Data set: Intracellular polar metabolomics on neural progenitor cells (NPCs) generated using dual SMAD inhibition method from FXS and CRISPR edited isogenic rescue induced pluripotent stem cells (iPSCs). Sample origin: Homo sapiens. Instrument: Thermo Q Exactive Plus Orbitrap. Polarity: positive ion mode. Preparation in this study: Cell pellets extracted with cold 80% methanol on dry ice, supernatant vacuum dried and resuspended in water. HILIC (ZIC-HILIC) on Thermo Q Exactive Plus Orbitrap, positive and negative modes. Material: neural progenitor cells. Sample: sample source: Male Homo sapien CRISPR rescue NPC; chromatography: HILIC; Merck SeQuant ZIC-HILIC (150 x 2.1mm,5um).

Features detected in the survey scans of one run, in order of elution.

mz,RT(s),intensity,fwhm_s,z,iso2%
190.134,60,5.0e4,9,-,-
89.071,61,8.4e4,74,-,-
221.128,61,6.3e4,11,-,-
160.076,61,5.0e4,14,-,-
157.170,63,8.5e4,50,-,-
373.086,63,8.0e4,43,-,-
125.038,63,6.9e4,27,-,-
275.123,63,6.3e4,11,-,-
139.988,63,5.6e4,14,-,-
136.056,64,1.5e5,33,-,-
149.100,64,8.0e4,31,-,-
129.055,64,6.3e4,10,-,-
222.148,64,5.8e4,17,-,-
140.070,66,2.2e5,16,-,-
164.056,66,1.0e5,96,-,-
103.087,66,7.5e4,9,-,-
186.112,66,7.4e4,20,-,-
82.066,66,7.3e4,50,-,-
193.002,69,6.6e4,7,-,-
196.080,69,6.0e4,10,-,-
127.087,70,5.8e5,20,-,-
215.081,70,6.5e4,11,-,-
223.165,70,6.2e4,13,-,-
249.123,71,7.4e4,21,-,-
168.076,71,7.1e4,17,-,-
150.112,71,6.2e4,21,-,-
174.112,71,6.2e4,14,-,-
140.070,73,2.8e5,6,-,-
200.139,73,7.5e4,21,-,-
146.081,74,7.4e5,69,-,-
187.144,74,5.3e5,6,-,-
147.092,74,1.2e5,23,-,-
190.086,74,1.1e5,74,-,-
111.064,74,9.5e4,27,-,-
124.052,74,8.8e4,66,-,-
260.112,74,7.4e4,26,-,-
206.129,74,6.9e4,24,-,-
236.103,76,9.0e4,101,-,-
120.102,76,8.8e4,93,-,-
120.056,76,8.4e4,27,-,-
240.113,76,7.8e4,23,-,-
150.128,76,7.7e4,60,-,-
163.123,76,7.3e4,30,-,-
194.081,76,7.0e4,29,-,-
163.050,76,5.6e4,20,-,-
201.087,76,5.0e4,11,-,-
136.067,77,1.8e5,34,-,-
118.091,77,1.5e5,81,-,-
251.139,77,8.2e4,11,-,-
158.100,77,6.9e4,20,-,-
267.963,77,6.4e4,20,-,-
230.092,77,6.0e4,17,-,-
72.081,79,7.2e5,34,-,-
116.144,79,1.1e5,34,-,-
161.096,79,1.0e5,43,-,-
221.186,79,7.5e4,31,-,-
200.111,79,7.1e4,11,-,-
115.123,79,5.8e4,21,-,-
270.097,79,5.4e4,14,-,-
138.102,80,7.5e5,63,-,-
127.087,80,6.6e5,20,-,-
98.072,80,6.3e5,64,-,-
136.067,80,1.7e5,34,-,-
208.023,80,1.1e5,50,-,-
176.070,80,1.0e5,31,-,-
212.139,80,9.5e4,31,-,-
175.098,80,8.9e4,33,-,-
198.149,80,8.7e4,47,-,-
207.124,80,8.6e4,41,-,-
139.098,80,8.5e4,14,-,-
253.118,80,8.5e4,27,-,-
220.097,80,8.4e4,36,-,-
337.296,80,8.3e4,51,-,-
96.064,80,6.7e4,27,-,-
252.086,80,6.2e4,9,-,-
275.123,80,6.2e4,14,-,-
177.088,80,6.2e4,17,-,-
75.056,80,6.2e4,41,-,-
128.107,80,5.9e4,11,-,-
251.096,80,5.5e4,21,-,-
128.118,81,8.6e4,69,-,-
100.051,81,6.5e4,10,-,-
219.134,83,7.5e4,29,-,-
169.133,83,5.9e4,9,-,-
178.133,84,9.4e4,39,-,-
268.058,84,9.1e4,7,-,-
248.169,84,8.1e4,31,-,-
237.087,84,7.8e4,20,-,-
139.106,84,7.8e4,29,-,-
268.131,84,7.4e4,20,-,-
203.139,84,6.2e4,16,-,-
105.104,84,5.7e4,7,-,-
294.083,84,4.8e4,9,-,-
304.299,86,7.4e4,26,-,-
83.050,86,6.6e4,23,-,-
206.154,87,4.4e5,49,-,-
170.096,87,6.6e4,19,-,-
140.070,89,2.2e5,40,-,-
152.057,89,2.2e5,108,-,-
182.048,89,1.4e5,20,-,-
151.097,89,1.0e5,23,-,-
186.112,89,6.2e4,14,-,-
224.139,89,5.6e4,20,-,-
239.102,90,1.4e5,13,-,-
178.133,90,1.2e5,16,-,-
268.148,90,9.0e4,17,-,-
120.056,90,8.5e4,9,-,-
252.048,90,7.7e4,49,-,-
85.040,90,6.7e4,9,-,-
210.076,90,6.4e4,19,-,-
122.096,91,8.3e4,39,-,-
210.196,91,8.2e4,37,-,-
189.066,91,8.0e4,16,-,-
247.051,91,7.8e4,7,-,-
232.108,91,7.1e4,50,-,-
240.113,91,6.5e4,10,-,-
171.138,91,6.5e4,19,-,-
225.131,93,1.1e5,54,-,-
381.079,93,9.4e4,16,-,-
268.072,93,8.4e4,23,-,-
149.107,93,7.8e4,19,-,-
125.038,93,7.1e4,11,-,-
210.095,93,5.8e4,19,-,-
97.040,93,5.6e4,13,-,-
205.064,93,5.5e4,6,-,-
140.118,94,7.1e5,16,1,-
282.119,94,9.6e4,36,-,-
200.237,94,9.6e4,23,-,-
222.076,94,9.1e4,20,-,-
213.160,94,8.5e4,10,-,-
182.165,94,7.9e4,13,-,-
284.331,94,7.5e4,16,-,-
150.112,94,6.1e4,11,-,-
167.101,94,6.0e4,21,-,-
190.134,94,5.3e4,9,-,-
177.113,94,5.1e4,10,-,-
136.056,96,1.7e5,21,-,-
184.108,96,1.4e5,100,-,-
118.082,96,1.4e5,76,-,-
136.069,96,9.5e4,13,-,-
218.093,96,6.4e4,11,-,-
129.055,96,6.2e4,26,-,-
171.153,96,6.0e4,20,-,-
268.243,96,5.2e4,11,-,-
97.029,97,8.1e4,53,-,-
151.123,97,6.6e4,10,-,-
106.053,97,5.5e4,19,-,-
72.081,99,7.4e5,7,-,-
192.138,99,1.8e5,57,-,-
139.098,99,7.9e4,7,-,-
168.076,99,7.2e4,13,-,-
127.087,100,6.5e5,14,-,-
199.217,100,1.3e5,27,-,-
178.114,100,9.3e4,51,-,-
192.088,100,8.7e4,31,-,-
182.190,100,8.6e4,16,-,-
180.088,100,8.0e4,23,-,-
130.123,101,3.6e5,81,-,-
200.139,101,5.8e4,7,-,-
204.138,103,1.3e5,47,-,-
206.067,103,9.0e4,34,-,-
136.067,104,1.8e5,21,-,-
211.180,104,1.2e5,41,-,-
775.547,106,8.1e5,7,1,-
365.305,106,7.9e5,7,-,-
311.258,106,5.5e5,7,1,-
363.289,106,4.9e5,6,-,-
214.091,106,3.8e5,14,-,-
818.589,106,3.2e5,6,-,-
764.543,106,3.0e5,6,-,-
361.273,106,2.7e5,7,-,-
222.116,106,1.9e5,11,-,-
844.603,106,1.9e5,6,-,-
383.217,106,1.4e5,21,-,-
136.076,106,1.3e5,51,-,-
798.533,106,1.3e5,13,-,-
198.112,106,1.2e5,43,-,-
240.142,106,1.1e5,71,-,-
814.558,107,7.5e5,9,1,-
816.574,107,6.8e5,7,1,-
842.588,107,4.5e5,7,-,-
605.550,107,3.9e5,7,-,-
575.503,107,3.8e5,9,1,-
313.273,107,3.4e5,7,-,-
532.354,107,2.1e5,10,-,-
747.515,107,1.6e5,6,-,-
866.587,107,1.3e5,9,-,-
812.543,109,7.6e5,7,1,-
504.323,109,7.0e5,10,1,-
762.528,109,6.9e5,10,1,-
902.574,109,6.4e5,7,1,-
887.562,109,4.8e5,9,-,-
838.559,109,4.6e5,7,1,-
372.292,109,4.3e5,7,-,-
786.525,109,3.8e5,11,1,-
370.277,109,3.4e5,7,-,-
601.519,109,3.3e5,9,-,-
801.552,109,3.3e5,7,-,-
749.531,109,3.2e5,6,-,-
810.528,109,2.8e5,11,-,-
889.577,109,2.3e5,7,-,-
708.512,109,2.2e5,7,-,-
880.589,109,2.1e5,6,-,-
599.503,109,1.7e5,6,-,-
429.372,110,5.8e5,7,-,-
718.500,110,5.8e5,9,3,-
980.678,110,5.8e5,11,2,-
703.823,110,5.7e5,7,3,-
490.425,110,5.0e5,7,-,-
344.261,110,4.7e5,9,-,-
654.331,110,4.6e5,7,1,-
778.573,110,4.3e5,9,-,-
804.574,110,3.9e5,9,2,-
84.396,110,3.0e5,7,-,-
780.589,110,2.7e5,14,1,-
794.567,110,2.4e5,9,1,-
783.063,110,2.3e5,7,-,-
796.583,110,1.8e5,9,-,-
848.600,111,8.3e5,9,2,-
836.615,111,8.2e5,13,1,-
794.604,111,6.4e5,11,1,-
742.537,111,6.3e5,11,1,-
826.587,111,5.2e5,9,2,-
733.174,111,4.9e5,11,3,-
834.600,111,4.9e5,11,1,-
689.148,111,4.6e5,10,3,-
754.572,111,4.5e5,13,-,-
762.860,111,4.0e5,7,3,-
747.849,111,4.0e5,7,3,-
81.506,111,3.5e5,7,-,-
728.557,111,3.4e5,14,-,-
740.522,111,3.3e5,10,-,-
806.569,111,3.1e5,13,-,-
637.304,111,2.5e5,7,-,-
659.797,111,2.5e5,6,-,-
674.473,111,2.4e5,9,3,-
832.583,111,2.2e5,9,-,-
777.200,111,2.2e5,6,-,-
822.635,111,1.7e5,6,-,-
82.728,111,1.1e5,6,-,-
790.621,113,7.5e5,21,1,-
84.508,113,7.4e5,17,-,-
87.511,113,7.3e5,13,-,-
770.604,113,6.8e5,13,1,-
780.552,113,5.8e5,14,1,-
768.589,113,5.5e5,9,1,-
796.619,113,5.5e5,13,1,-
84.397,113,5.4e5,11,-,-
718.537,113,5.1e5,30,-,-
87.176,113,4.0e5,10,-,-
773.622,113,4.0e5,11,-,-
702.542,113,3.4e5,34,-,-
98.984,113,3.3e5,16,-,-
84.284,113,3.0e5,13,-,-
777.869,113,2.7e5,10,-,-
84.732,113,2.5e5,13,-,-
81.170,113,2.1e5,7,-,-
466.175,113,2.1e5,9,-,-
433.331,113,1.9e5,6,-,-
90.066,113,1.8e5,9,-,-
86.952,113,1.5e5,7,-,-
862.630,113,1.4e5,6,-,-
84.061,113,1.1e5,6,-,-
87.398,114,4.4e5,13,-,-
728.522,114,4.2e5,11,1,-
300.198,114,3.6e5,9,-,-
125.000,116,3.5e5,16,-,-
754.536,116,3.1e5,13,1,-
742.573,116,2.5e5,11,-,-
678.506,116,2.4e5,11,-,-
378.212,116,1.9e5,7,-,-
190.144,116,1.4e5,9,-,-
772.620,117,8.3e5,18,-,-
444.331,117,7.8e5,10,1,-
400.305,117,7.7e5,10,1,-
776.581,117,5.7e5,11,1,-
81.506,117,5.1e5,13,-,-
488.358,117,4.9e5,10,-,-
84.619,117,3.3e5,17,-,-
81.393,117,3.2e5,13,-,-
293.191,117,2.8e5,9,-,-
330.227,117,2.7e5,6,-,-
81.618,117,2.4e5,14,-,-
532.384,117,2.4e5,6,-,-
755.577,117,2.2e5,16,-,-
729.561,117,2.1e5,10,-,-
415.320,117,2.0e5,9,-,-
269.174,117,1.9e5,7,-,-
421.317,117,1.7e5,6,-,-
760.676,117,1.6e5,6,-,-
78.504,117,1.6e5,10,-,-
362.217,117,1.5e5,7,-,-
91.055,119,4.4e5,14,-,-
415.211,119,4.2e5,11,-,-
291.253,119,2.3e5,9,-,-
237.112,119,2.2e5,6,-,-
732.484,119,2.2e5,10,-,-
101.060,119,1.9e5,6,-,-
119.049,120,7.2e5,10,-,-
118.065,120,4.8e5,11,-,-
369.169,120,4.1e5,9,-,-
281.102,120,4.0e5,10,-,-
111.081,120,3.1e5,9,-,-
121.101,120,2.6e5,9,-,-
123.117,120,2.4e5,9,-,-
334.185,120,2.3e5,6,-,-
155.107,120,2.3e5,6,-,-
119.086,120,1.9e5,9,-,-
400.232,120,1.5e5,6,-,-
123.081,121,6.3e5,13,-,-
316.211,121,5.6e5,10,-,-
97.065,121,5.3e5,9,-,-
195.138,121,3.8e5,9,-,-
209.059,121,3.8e5,9,-,-
95.086,121,3.4e5,11,-,-
113.060,121,2.4e5,7,-,-
99.081,121,2.0e5,7,-,-
99.044,121,1.8e5,6,-,-
253.180,121,1.7e5,6,-,-
283.117,123,8.0e5,10,-,-
255.159,123,4.5e5,7,-,-
109.101,123,4.4e5,10,-,-
403.175,123,3.1e5,7,-,-
448.232,123,2.4e5,6,-,-
254.159,124,7.6e5,10,-,-
210.170,124,5.6e5,9,-,-
520.508,124,4.8e5,16,-,-
720.588,124,4.5e5,27,-,-
237.133,124,3.9e5,6,-,-
675.543,124,3.3e5,14,-,-
78.175,124,2.7e5,7,-,-
100.076,124,2.6e5,10,-,-
241.178,126,7.1e5,7,-,-
619.376,126,6.4e5,7,2,-
331.204,126,6.2e5,7,-,-
89.060,126,6.0e5,9,-,-
165.112,126,5.4e5,7,-,-
205.154,126,4.3e5,10,-,-
77.157,127,8.3e5,17,-,-
79.602,127,7.8e5,16,-,-
533.340,127,6.6e5,9,-,-
241.164,127,5.6e5,9,-,-
456.772,127,5.6e5,13,-,-
555.352,127,4.3e5,10,-,-
77.213,128,8.3e5,6,-,-
480.308,128,7.4e5,13,-,-
74.767,128,7.4e5,6,-,-
72.321,128,7.3e5,7,-,-
741.466,128,7.2e5,11,-,-
660.407,128,7.1e5,11,-,-
86.997,128,6.8e5,9,-,-
86.941,128,6.2e5,7,-,-
478.785,128,4.7e5,11,-,-
580.686,128,4.3e5,20,3,-
660.742,128,3.4e5,6,-,-
548.345,128,2.7e5,13,-,-
86.717,128,2.7e5,9,-,-
697.440,130,6.7e5,11,-,-
659.739,130,6.4e5,18,3,-
587.699,130,6.2e5,11,-,-
829.518,130,5.6e5,11,-,-
370.735,130,4.7e5,7,-,-
872.029,131,7.9e5,14,2,-
89.387,131,6.4e5,9,-,-
959.078,131,5.2e5,11,-,-
368.719,131,5.1e5,13,-,-
82.161,131,5.0e5,7,-,-
566.011,131,4.4e5,17,3,-
784.980,131,2.8e5,16,-,-
521.985,133,8.2e5,17,3,-
674.748,133,6.5e5,14,-,-
79.715,133,5.3e5,10,-,-
84.607,133,4.9e5,13,-,-
499.312,133,3.8e5,16,-,-
482.306,133,3.7e5,14,-,-
689.089,133,3.5e5,17,3,-
91.889,133,3.5e5,10,-,-
610.037,133,3.3e5,9,-,-
89.498,133,2.6e5,11,-,-
707.920,134,7.1e5,13,-,-
520.332,134,6.9e5,10,-,-
551.669,134,6.8e5,20,3,-
752.449,134,6.3e5,14,-,-
77.269,134,5.5e5,11,-,-
91.833,134,5.3e5,13,-,-
300.289,134,5.2e5,18,-,-
74.711,134,4.9e5,17,-,-
526.332,134,4.8e5,13,-,-
82.048,134,4.6e5,18,-,-
84.494,134,3.7e5,17,-,-
733.615,134,3.4e5,14,-,-
87.052,134,3.3e5,7,-,-
577.366,134,2.8e5,17,-,-
815.692,134,2.0e5,31,-,-
476.306,136,7.3e5,11,-,-
598.356,136,6.8e5,20,-,-
74.823,136,5.3e5,14,-,-
82.161,136,5.1e5,7,-,-
89.443,136,4.7e5,13,-,-
516.301,136,3.5e5,17,-,-
